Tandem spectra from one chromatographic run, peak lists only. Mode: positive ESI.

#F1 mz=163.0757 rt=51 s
105.0332 100
105.0757 7
132.0707 8
144.1568 7

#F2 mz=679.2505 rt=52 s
163.0744 3
164.0845 2
243.0904 2
336.9071 1
336.9386 2
336.9883 3
337.0204 3
337.1064 55
338.0389 1
338.0970 9
339.0977 4
364.8556 1
365.0417 3
365.1331 100
366.1339 20
367.1488 3
637.9084 1
641.1772 1

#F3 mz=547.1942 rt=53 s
231.0661 2
233.0758 14
234.0770 2
261.1101 3
279.1169 1
336.3041 1
336.9519 2
337.0155 4
337.1051 100
337.9807 3
338.1081 24
339.1150 3
342.8912 2
354.1867 1
400.1102 1
443.1148 1
477.2601 2
508.9787 2

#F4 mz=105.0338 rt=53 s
95.0533 25
105.0355 100

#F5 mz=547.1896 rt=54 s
222.0517 3
224.9941 2
232.9362 3
233.0298 3
233.0815 12
234.0681 2
234.0825 2
321.1987 2
335.1939 2
337.1043 100
338.1107 26
339.0694 2
339.1035 5
365.1255 2
399.0747 3
407.2707 2
456.9216 2
508.0572 2

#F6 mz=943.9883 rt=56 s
233.0345 6
312.6982 2
325.8370 2
426.9095 4
432.8773 5
480.4819 4
507.4222 2
511.0777 2
569.7540 2
570.0126 2
633.3145 6
661.3411 3
677.9780 5
685.0441 4
758.1429 5
839.2056 2
941.2967 5
943.9918 100

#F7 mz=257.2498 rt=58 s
103.0724 59
105.0370 100
135.1105 86
149.0741 18
200.1565 29
210.8867 73
229.2173 58
239.1502 41
244.0404 27

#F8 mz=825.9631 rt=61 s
149.0523 14
232.9184 12
245.8923 22
247.8905 10
263.9175 20
266.8725 10
357.8957 18
392.0896 12
433.9422 14
449.8990 12
475.0897 10
525.9652 12
562.6423 11
563.9195 16
693.9254 10
821.9795 14
822.0236 13
825.9622 100

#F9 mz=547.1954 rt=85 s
206.1026 8
233.0809 42
235.0895 6
289.3024 8
291.1150 4
311.1855 6
330.1805 5
336.1417 6
336.9922 4
337.0605 21
337.1035 100
337.1542 4
337.9251 3
338.0996 23
338.1363 7
339.1084 3
339.1748 6
378.1418 4

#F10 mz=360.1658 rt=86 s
91.0541 8
105.0383 8
109.1018 2
127.1666 8
163.0735 100
164.0637 7
164.0826 12
176.0602 2
291.0190 6
343.1539 11

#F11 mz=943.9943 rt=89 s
290.2122 5
337.1044 24
338.1136 10
395.1442 6
453.0616 5
480.4944 16
677.8181 9
690.4472 5
727.1397 5
807.7333 5
809.2987 10
901.9988 18
941.0010 11
943.9844 100

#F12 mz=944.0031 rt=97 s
234.0797 18
251.1307 22
269.1194 16
338.0964 9
340.9924 13
345.9287 12
365.2429 11
565.9654 21
661.3622 13
662.3064 9
753.9533 13
758.2922 6
790.0007 9
805.4396 12
883.3759 13
901.8539 7
902.0331 7
943.9963 100

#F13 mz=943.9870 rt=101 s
215.2215 7
308.9301 9
340.2158 5
366.2786 5
435.2661 7
444.3015 5
458.2168 5
485.9462 5
490.2964 5
622.3591 9
633.3098 12
698.9863 9
739.4467 3
901.9950 9
943.9958 100

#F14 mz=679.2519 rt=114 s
243.0942 4
247.0877 2
336.9989 3
337.0348 4
337.1024 53
337.9737 2
338.0979 5
339.0985 3
340.0279 2
345.0882 2
365.0323 2
365.1340 100
366.0329 2
366.1207 18
366.1495 14
367.1362 5
445.2710 3
516.1423 2

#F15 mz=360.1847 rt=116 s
105.0344 10
106.0404 10
163.0725 100
164.0617 10
332.7792 3
334.1614 3
340.2169 12

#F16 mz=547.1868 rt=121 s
233.0761 15
234.0840 2
336.9949 1
337.1038 100
338.0585 6
338.1010 11
339.0314 2
339.1070 6
365.0894 4
365.1429 3
366.0994 1
529.4460 2

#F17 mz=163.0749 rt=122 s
105.0023 10
105.0209 10
163.0782 100

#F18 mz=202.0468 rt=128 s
165.3126 10
202.0481 100

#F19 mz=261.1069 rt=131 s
202.9988 100
243.0653 94

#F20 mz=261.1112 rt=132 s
106.0344 100
149.0426 91

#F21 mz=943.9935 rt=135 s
243.1031 6
334.3133 3
337.6891 3
548.2605 4
631.2075 7
635.2780 4
663.3625 3
686.9249 2
757.1113 4
792.0355 4
827.0786 2
862.7361 3
897.9248 5
938.9394 2
940.8812 6
941.4687 9
941.5926 4
943.9855 100

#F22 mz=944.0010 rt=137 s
173.9961 4
309.1783 8
337.1067 9
360.9608 4
442.0447 5
454.3562 4
549.1498 4
559.8938 4
590.9285 10
595.1623 4
601.6822 5
627.3041 4
633.1133 9
664.3931 7
918.4443 4
940.9619 7
943.9888 100

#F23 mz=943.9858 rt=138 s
321.8922 5
393.9859 10
432.7762 6
475.1355 5
527.8671 13
623.4294 7
634.3142 4
781.9348 5
923.3682 8
943.9949 100

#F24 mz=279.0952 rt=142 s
92.0478 16
107.0600 17
108.9247 11
124.0719 9
124.0876 5
156.0094 19
186.0463 19
186.8333 6
204.0422 100
205.0923 20
214.1097 22
257.0650 12

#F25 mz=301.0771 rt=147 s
138.9704 17
243.0503 15
258.2464 8
275.0804 27
301.0736 100

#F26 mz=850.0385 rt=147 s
160.9932 22
193.9814 18
245.9430 29
301.0779 16
328.9877 24
338.1284 21
348.9533 33
449.9402 18
461.9490 15
471.9714 21
563.9328 17
582.5197 17
655.9987 25
807.7996 42
807.8925 36
807.9976 100
809.0110 27
850.0463 33

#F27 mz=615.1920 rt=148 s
216.0746 4
294.1802 5
301.0678 15
301.1443 4
303.0836 4
303.1129 2
337.0220 5
337.0998 100
337.7917 2
338.0935 17
338.1218 14
339.0855 8
340.8023 6
407.0140 4
417.0802 5
435.0790 5
497.2244 5
595.1924 5

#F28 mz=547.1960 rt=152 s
203.0711 3
232.0585 2
233.0374 3
233.0803 23
234.0657 3
234.0938 3
265.1148 3
283.1391 2
285.1724 3
336.9470 2
337.0186 6
337.1059 100
337.4170 2
337.9787 2
338.1035 30
339.1176 5
362.8983 2
379.2094 2

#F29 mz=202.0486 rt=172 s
157.0559 3
195.0218 3
200.0716 9
202.0494 100

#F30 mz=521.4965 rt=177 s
149.0626 18
259.0887 16
281.1407 28
321.9257 11
332.8281 17
337.0600 17
337.1072 100
339.2163 13
364.0060 11
365.1362 26
424.5051 35
433.9254 34
443.9882 13
452.8939 15
490.9761 13
498.4968 13
507.5145 21
508.0180 11

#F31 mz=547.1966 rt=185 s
163.0286 3
185.2324 2
189.0216 2
216.0743 4
233.0754 12
234.0730 4
265.0083 2
301.9271 2
329.1989 2
336.9338 3
337.1065 100
338.0493 3
338.1041 22
339.1072 4
339.6836 3
340.1122 3
381.2253 3
417.4018 2

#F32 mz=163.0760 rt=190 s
95.0163 5
105.0321 24
163.0777 100

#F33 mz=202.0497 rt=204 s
154.9929 20
171.1724 6
183.0870 17
202.0484 100

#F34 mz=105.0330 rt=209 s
105.0341 100
105.0696 16

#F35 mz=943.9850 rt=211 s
294.9831 10
326.2096 9
350.9804 12
391.0910 6
392.1099 10
418.0304 8
435.0804 9
483.1707 20
502.8379 17
615.0648 8
623.1854 7
630.3297 12
663.2675 12
674.9825 15
679.0614 16
695.9975 7
909.1404 7
943.9905 100

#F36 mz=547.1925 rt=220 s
200.0622 2
226.1122 2
233.0810 12
234.0373 3
234.0824 4
249.1124 2
291.1241 3
336.1815 3
337.1010 100
338.0980 18
338.1696 2
339.0445 2
339.1163 7
366.0214 3
409.0690 2
498.9093 2
525.0198 3
526.9470 3

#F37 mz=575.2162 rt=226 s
231.0642 3
233.0832 7
233.8494 4
243.1049 6
261.0695 7
261.1023 20
262.1105 3
318.7127 4
337.0959 30
337.1038 29
338.1007 8
339.2177 4
343.1794 3
365.0586 5
365.1367 100
366.1316 21
409.0627 3
469.3006 4

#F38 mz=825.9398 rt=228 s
170.9707 17
245.8813 18
247.9351 16
263.9074 17
341.0226 25
361.9519 20
433.9279 30
469.9032 20
471.9031 19
475.1016 15
551.1501 15
581.9398 21
636.2858 16
671.1260 17
694.8839 18
695.9590 18
734.9557 16
825.9390 100

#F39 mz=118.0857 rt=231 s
118.0860 100

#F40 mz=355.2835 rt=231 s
100.0645 8
173.1738 8
177.0903 22
212.2128 8
220.0464 18
243.0566 22
263.0721 31
264.0098 10
330.2692 8
333.0302 21
344.1584 8
355.2829 100

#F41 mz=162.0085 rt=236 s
105.0356 100
125.0934 11
139.9810 25

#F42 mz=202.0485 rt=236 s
87.0262 13
137.1244 19
202.0470 100

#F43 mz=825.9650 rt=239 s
210.9258 17
259.9285 12
259.9604 19
315.8958 13
335.9084 16
337.0832 19
337.1047 24
337.9026 12
367.1485 14
469.8938 13
509.2667 14
527.1005 15
583.8839 12
678.3259 12
693.9504 27
821.9922 13
824.3579 17
825.9684 100

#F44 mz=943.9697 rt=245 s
313.1924 13
313.9307 18
332.9986 8
337.0974 9
338.0826 24
371.1013 15
389.0371 13
390.8976 12
398.9724 8
407.0570 8
586.8495 9
608.7470 11
626.8827 9
632.9952 12
664.3161 9
740.9332 7
882.1539 12
943.9796 100

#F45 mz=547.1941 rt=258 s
131.9711 2
199.1571 2
211.9980 2
233.0815 24
234.0810 2
235.0762 2
299.1107 2
311.1590 2
336.7917 2
337.0338 6
337.1047 100
338.0122 2
338.1113 20
339.1069 6
340.2175 2
367.9349 2
393.2151 1
510.2268 2

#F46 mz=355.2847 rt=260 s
197.0871 17
233.0697 16
249.0309 13
265.9131 18
269.0925 5
280.3083 7
295.1598 9
303.1907 19
353.2825 13
355.2809 100

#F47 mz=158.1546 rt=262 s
89.4443 3
102.0938 13
147.5181 3
158.1519 100

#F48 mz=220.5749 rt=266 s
84.9607 9
102.0970 10
105.0323 100
106.0307 22
109.1021 9
113.0564 9
145.0828 9
161.0028 10
163.0531 14
165.0965 12
180.1373 13
198.1107 10
198.1328 10
209.0620 9
211.0367 12
213.9867 9
215.0132 18
219.0547 10

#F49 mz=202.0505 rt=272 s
101.0564 17
137.1281 11
162.0432 11
179.1142 19
183.1393 11
202.0470 100

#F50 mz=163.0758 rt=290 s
105.0060 6
105.0355 49
106.0450 12
150.0199 10
155.0817 3
159.0155 9
163.0782 100

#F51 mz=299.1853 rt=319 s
95.0700 12
229.2148 23
239.2320 14
257.1959 22
257.2594 19
258.2035 13
258.2409 22
275.2605 14
277.9804 4
299.1827 100

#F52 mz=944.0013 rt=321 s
233.0859 14
318.2550 13
337.1265 24
365.1610 13
516.2003 12
519.3049 16
583.7959 10
589.1619 14
603.0048 9
628.9177 15
631.4279 10
663.3391 8
830.2131 10
905.8954 10
911.0255 8
927.6417 11
940.4343 9
943.9929 100

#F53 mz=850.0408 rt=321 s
227.9253 21
245.9407 20
256.9662 22
277.9321 29
330.9376 25
337.1097 38
354.0880 20
392.9814 19
409.9663 19
447.0600 17
535.0045 18
543.9427 19
586.9757 15
675.9896 35
678.0161 19
808.0133 100
809.0876 19
809.9925 15

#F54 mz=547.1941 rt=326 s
163.0708 2
169.0869 3
184.8805 4
189.0990 3
197.0453 3
230.2424 2
233.0757 16
249.8534 3
336.9949 4
337.0333 6
337.1043 100
338.1127 21
339.0803 3
341.9179 3
364.8776 3
381.1045 2
393.0668 2
473.0495 3

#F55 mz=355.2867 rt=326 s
83.0852 18
99.0519 16
130.0486 19
221.9224 18
222.0878 13
283.0251 6
289.7867 6
295.1933 17
332.2999 22
353.0841 26
353.1977 19
353.6830 4
355.2883 100

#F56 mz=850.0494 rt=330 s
215.9725 19
226.9904 14
321.9425 15
338.1114 16
381.0659 12
392.0891 14
416.0666 16
420.9863 13
431.9268 18
432.9330 16
495.0544 12
543.9512 23
550.2523 11
636.3450 14
645.3381 14
808.0109 100
809.0062 14
850.0604 43

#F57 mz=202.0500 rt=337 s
87.0238 17
202.0464 100

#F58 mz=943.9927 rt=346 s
155.1035 15
337.1232 8
359.3681 19
390.2572 6
391.0333 11
391.0695 9
483.2015 16
545.0856 12
575.0209 12
582.0413 11
645.0673 11
646.8978 6
662.3137 11
715.3840 9
788.2620 6
909.0641 5
910.5060 13
943.9836 100

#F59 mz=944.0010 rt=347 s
176.0909 95
223.1098 100
225.1420 87
230.9282 78
233.0714 91
337.0794 49
337.1093 87
337.8953 45
360.2740 80
365.1012 78
374.2048 62
437.0204 84
573.3043 60
627.1721 96
628.0800 95
664.3383 58
691.0373 56
909.0858 91

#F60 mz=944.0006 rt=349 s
148.9459 6
314.9790 5
337.0999 14
343.2184 11
366.0105 6
399.0554 6
425.8801 5
531.3262 10
612.8361 5
613.9704 8
630.9287 10
635.3295 11
663.3244 17
728.6787 6
738.9052 10
788.9728 11
876.0602 10
944.0014 100

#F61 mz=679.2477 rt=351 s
337.1042 66
338.1094 7
339.2171 1
365.1378 100
366.0408 1
366.1431 17
367.1356 2

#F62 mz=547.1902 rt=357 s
233.0035 3
233.0777 11
233.1958 3
278.8977 3
285.1198 4
286.0286 2
307.1827 3
337.0468 8
337.1071 100
337.2150 5
338.0912 18
338.1138 24
339.0473 2
339.1062 5
342.8991 6
382.9612 3
502.8051 2
526.9915 5

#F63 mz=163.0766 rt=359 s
85.9122 6
105.0094 13
105.0318 50
163.0729 100

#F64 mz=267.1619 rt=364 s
91.8590 8
151.1254 7
161.1369 13
177.1183 36
201.2205 8
208.0618 25
239.1459 27
245.0666 28
267.1642 100

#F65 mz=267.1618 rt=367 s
95.0821 64
113.0572 56
137.1117 100
159.0137 80
207.1385 69
208.0727 81
223.1357 78
224.0970 48
226.9802 30
228.2309 58
245.0379 91
249.1259 61
262.1074 55
265.0093 41
265.2494 88

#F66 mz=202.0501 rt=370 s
161.9750 17
162.0130 3
202.0528 100

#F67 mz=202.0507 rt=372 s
87.9097 27
97.0867 42
127.0845 88
182.0394 59
185.0690 100

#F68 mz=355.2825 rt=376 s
97.0925 13
99.0595 21
105.0217 5
196.1407 15
230.1395 13
264.3288 6
269.1138 6
301.2471 12
313.2700 16
331.3112 22
332.2941 11
332.3242 19
350.3100 16
353.0852 11
353.1771 12
355.2795 100

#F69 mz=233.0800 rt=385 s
179.1049 7
222.1385 2
233.0766 100

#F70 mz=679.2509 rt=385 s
337.1050 53
338.0632 2
338.1109 8
339.1086 3
364.9807 2
365.1379 100
366.1355 23
367.1518 2
368.1482 1

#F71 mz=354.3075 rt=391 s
95.0147 52
123.0911 100
131.0910 59
160.9826 45
197.2304 55
222.0546 40
230.1429 52
235.0475 20
237.9482 20
255.2676 20
310.7299 20
313.2805 56
314.8321 20
331.2751 62
331.3027 41
332.2328 48
332.3017 49
352.3484 66

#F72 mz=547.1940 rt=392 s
183.0719 4
200.0372 6
207.0186 4
231.0637 5
233.0817 15
234.0844 3
261.1089 3
336.8800 5
337.0254 7
337.1042 100
337.9681 3
338.0523 4
338.1072 13
373.2346 3
397.1832 2
402.9537 3
430.2348 3
505.3194 3

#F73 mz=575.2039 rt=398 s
87.0670 26
121.1044 26
225.1154 21
233.0654 24
234.0679 22
261.1055 32
263.1084 17
263.1449 30
263.1851 14
265.1393 34
326.1039 27
337.1149 90
338.0964 64
365.1336 100
366.0808 19
366.1349 56
434.0713 25
508.2417 25

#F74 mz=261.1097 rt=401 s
173.0136 71
227.1568 84
230.9854 100

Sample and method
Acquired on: maXis
Method: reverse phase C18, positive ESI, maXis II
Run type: blank
Project: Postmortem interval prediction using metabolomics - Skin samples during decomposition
